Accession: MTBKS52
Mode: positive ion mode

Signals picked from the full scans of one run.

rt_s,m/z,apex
959,484.454,1.9e1
959,765.425,1.7e1
959,648.589,6.2e1
959,615.368,5.3e1
959,574.489,5.1e1
959,616.363,4.5e1
959,563.494,4.2e1
959,482.438,3.0e1
959,714.641,2.5e1
959,181.122,2.4e1
959,558.477,2.1e1
959,442.300,1.9e1
960,601.383,7.9e1
960,536.481,6.0e1
960,638.606,5.4e1
960,555.531,2.8e1
960,685.588,2.4e1
960,507.228,2.3e1
960,471.201,1.6e1
960,588.504,6.9e1
960,397.269,5.4e1
960,637.586,3.2e1
961,608.564,8.1e1
961,250.170,6.9e1
961,554.520,6.6e1
961,650.600,6.3e1
961,546.450,3.4e1
961,586.487,3.1e1
961,506.441,2.4e1
961,182.186,2.2e1
961,136.024,1.4e1
961,275.261,4.7e1
961,605.528,4.7e1
961,534.460,4.4e1
961,641.543,3.4e1
961,572.470,2.7e1
961,571.463,2.2e1
961,744.685,2.1e1
962,332.279,6.0e1
962,593.545,4.8e1
962,609.577,4.6e1
962,498.474,2.6e1
962,673.579,2.4e1
962,273.159,2.3e1
962,222.142,7.9e1
962,622.575,7.8e1
962,636.591,7.1e1
962,596.570,6.2e1
962,678.629,4.2e1
962,509.451,2.6e1
962,284.899,1.7e1
963,616.536,5.9e1
963,652.614,4.9e1
963,595.542,4.3e1
963,614.514,4.2e1
964,658.566,5.4e1
964,508.447,3.6e1
964,714.634,2.7e1
964,500.472,2.0e1
964,560.479,4.4e1
964,522.460,4.3e1
964,746.674,1.7e1
964,301.130,1.7e1
965,608.559,7.5e1
965,642.547,4.3e1
965,567.517,4.1e1
965,551.483,4.0e1
965,670.571,3.3e1
965,525.481,2.8e1
965,182.190,1.5e1
965,186.145,1.4e1
965,554.526,6.5e1
965,524.484,5.3e1
965,690.621,4.7e1
965,688.609,4.3e1
965,633.563,3.9e1
965,532.454,2.6e1
965,601.499,2.5e1
965,102.131,2.2e1
965,587.475,2.1e1
966,538.492,7.0e1
966,636.584,6.9e1
966,540.509,5.6e1
966,621.570,5.1e1
966,560.468,4.7e1
966,577.513,4.5e1
966,140.996,3.9e1
966,656.553,3.8e1
966,614.501,3.8e1
966,546.458,3.4e1
966,643.534,2.8e1
966,229.141,2.5e1
966,514.501,2.0e1
966,103.964,2.0e1
966,622.581,8.2e1
966,143.960,5.5e1
966,666.627,5.0e1
966,569.548,4.1e1
966,635.573,4.1e1
966,496.448,3.1e1
